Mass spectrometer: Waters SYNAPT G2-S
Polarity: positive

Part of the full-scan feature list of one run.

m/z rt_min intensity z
787.607 21.31 4.7e2 -
424.360 21.31 4.2e2 -
685.434 21.31 3.6e2 -
454.211 21.31 2.7e2 -
489.054 21.31 2.5e2 -
678.470 21.31 2.5e2 -
346.309 21.39 1.2e3 -
614.483 21.39 3.6e2 -
261.195 21.39 3.6e2 -
372.066 21.39 2.7e2 -
239.175 21.39 2.6e2 -
693.181 21.45 7.4e2 -
222.169 21.45 5.7e2 -
522.599 21.45 5.7e2 -
343.014 21.45 5.6e2 -
239.151 21.45 4.8e2 -
223.064 21.45 4.4e2 -
838.774 21.45 4.1e2 -
224.164 21.45 3.9e2 -
284.024 21.45 3.9e2 -
262.179 21.45 3.7e2 -
129.102 21.45 3.3e2 -
794.722 21.45 3.3e2 -
679.437 21.45 2.6e2 -
453.206 21.51 1.2e3 -
727.236 21.51 9.1e2 -
178.873 21.51 4.4e2 -
519.137 21.51 4.2e2 -
410.188 21.51 3.5e2 -
571.269 21.51 3.4e2 -
371.104 21.51 3.3e2 -
323.128 21.51 3.3e2 -
820.730 21.51 3.3e2 -
629.318 21.51 3.2e2 -
717.364 21.51 3.1e2 -
393.208 21.51 3.0e2 -
101.060 21.51 2.8e2 -
365.135 21.51 2.4e2 -
407.335 21.59 6.4e2 -
702.411 21.59 3.8e2 -
509.358 21.59 3.7e2 -
696.434 21.59 3.2e2 -
788.606 21.59 3.0e2 -
429.317 21.59 2.9e2 -
210.185 21.65 9.5e2 -
280.097 21.65 5.7e2 -
834.747 21.65 4.6e2 1
323.195 21.65 4.3e2 -
808.737 21.65 3.7e2 1
236.203 21.65 3.2e2 -
849.442 21.65 3.1e2 -
367.153 21.65 3.1e2 -
329.195 21.65 2.8e2 -
551.625 21.73 1.2e3 -
804.252 21.73 8.5e2 -
783.151 21.73 4.6e2 -
607.391 21.73 4.3e2 -
796.728 21.73 3.7e2 -
405.222 21.73 3.7e2 -
711.212 21.73 3.4e2 -
498.233 21.73 3.0e2 -
179.118 21.73 3.0e2 -
311.202 21.73 2.5e2 -
672.527 21.73 2.4e2 -
376.214 21.73 2.1e2 -
537.168 21.79 1.0e3 1
728.226 21.79 5.7e2 1
322.133 21.79 4.9e2 -
268.978 21.79 4.6e2 -
237.159 21.79 3.3e2 -
760.570 21.79 2.4e2 -
723.514 21.87 6.4e2 -
241.271 21.87 5.4e2 -
391.340 21.87 3.6e2 -
527.247 21.87 3.6e2 -
125.082 21.87 3.5e2 -
325.210 21.87 3.2e2 -
297.216 21.87 3.0e2 -
359.238 21.87 3.0e2 -
505.104 21.87 3.0e2 -
758.567 21.87 2.9e2 -
710.210 21.92 7.8e2 -
824.760 21.92 4.8e2 -
810.748 21.92 4.6e2 -
665.420 21.92 4.5e2 -
193.169 21.92 3.7e2 -
400.983 21.92 3.7e2 -
318.279 21.92 3.5e2 -
212.164 21.92 3.2e2 -
564.355 21.98 4.5e2 -
213.241 21.98 3.1e2 -
806.711 21.98 2.5e2 -
343.991 22.06 6.4e2 -
621.394 22.06 4.9e2 -
119.088 22.06 4.1e2 -
399.248 22.12 7.0e2 -
585.286 22.12 7.0e2 -
252.171 22.12 5.6e2 -
845.693 22.12 3.9e2 -
389.395 22.12 3.8e2 -
389.251 22.12 3.0e2 -
268.300 22.20 7.8e2 -
701.405 22.20 6.2e2 -
731.132 22.20 4.5e2 -
432.279 22.20 3.3e2 -
817.664 22.20 3.1e2 -
371.324 22.20 2.9e2 -
487.502 22.26 8.7e2 -
223.217 22.26 6.8e2 -
181.134 22.26 4.3e2 -
241.235 22.26 3.8e2 -
504.105 22.26 3.5e2 -
320.293 22.26 3.1e2 -
187.126 22.26 2.9e2 -
228.102 22.26 2.4e2 -
283.048 22.34 6.0e2 -
357.240 22.34 5.4e2 -
693.172 22.34 4.9e2 -
291.994 22.34 4.6e2 -
175.133 22.34 4.6e2 -
665.456 22.34 4.2e2 -
324.986 22.34 3.6e2 -
373.219 22.34 3.4e2 -
836.770 22.34 3.2e2 -
537.162 22.40 1.1e3 -
708.122 22.40 8.1e2 -
567.327 22.40 4.4e2 -
210.173 22.40 4.1e2 -
689.208 22.40 4.0e2 -
837.762 22.40 3.9e2 -
371.099 22.40 3.6e2 -
784.143 22.40 3.4e2 -
761.390 22.40 3.1e2 -
311.204 22.40 2.9e2 -
837.241 22.45 9.3e2 -
234.185 22.45 5.5e2 -
307.202 22.45 4.1e2 -
226.143 22.45 3.8e2 -
363.305 22.45 3.7e2 -
423.240 22.45 3.7e2 -
389.190 22.45 3.5e2 -
109.101 22.45 3.3e2 -
614.481 22.45 3.1e2 -
768.705 22.45 2.9e2 -
123.056 22.45 2.9e2 -
149.045 22.45 2.4e2 -
679.435 22.45 2.1e2 -
457.270 22.53 7.9e2 -
629.310 22.53 4.9e2 -
717.368 22.53 3.8e2 -
278.107 22.53 3.6e2 -
473.322 22.53 3.6e2 -
808.732 22.53 3.5e2 -
345.165 22.53 2.8e2 -
294.928 22.53 2.4e2 -
728.220 22.59 7.2e2 -
241.273 22.59 6.0e2 -
600.463 22.59 5.1e2 -
195.122 22.59 4.8e2 -
374.342 22.59 4.6e2 -
503.101 22.59 4.3e2 -
512.412 22.59 4.2e2 -
605.401 22.59 4.0e2 -
102.969 22.59 3.5e2 -
479.274 22.59 2.5e2 -
341.352 22.67 5.9e2 -
359.240 22.67 4.7e2 -
102.092 22.67 4.3e2 -
454.210 22.67 3.8e2 -
400.983 22.67 3.7e2 -
763.205 22.73 9.1e2 -
351.095 22.73 6.4e2 -
585.282 22.73 5.2e2 -
363.312 22.73 4.4e2 -
783.135 22.73 3.8e2 -
561.363 22.73 3.0e2 -
241.270 22.81 5.2e2 -
296.295 22.81 5.0e2 -
323.195 22.81 4.1e2 -
135.120 22.81 3.8e2 -
831.680 22.81 3.8e2 -
489.053 22.81 3.3e2 -
825.768 22.81 3.0e2 -
348.184 22.81 2.9e2 -
323.130 22.81 2.9e2 -
786.601 22.87 5.0e2 -
415.251 22.87 5.0e2 -
503.332 22.87 4.6e2 -
430.242 22.87 4.0e2 -
644.489 22.87 3.9e2 -
238.180 22.87 3.9e2 -
228.100 22.87 3.7e2 -
371.105 22.87 2.8e2 -
782.140 22.93 1.2e3 -
459.470 22.93 8.0e2 -
324.325 22.93 4.2e2 -
527.243 22.93 3.6e2 -
796.727 22.93 3.6e2 -
782.710 22.93 3.2e2 -
211.182 22.93 2.7e2 -
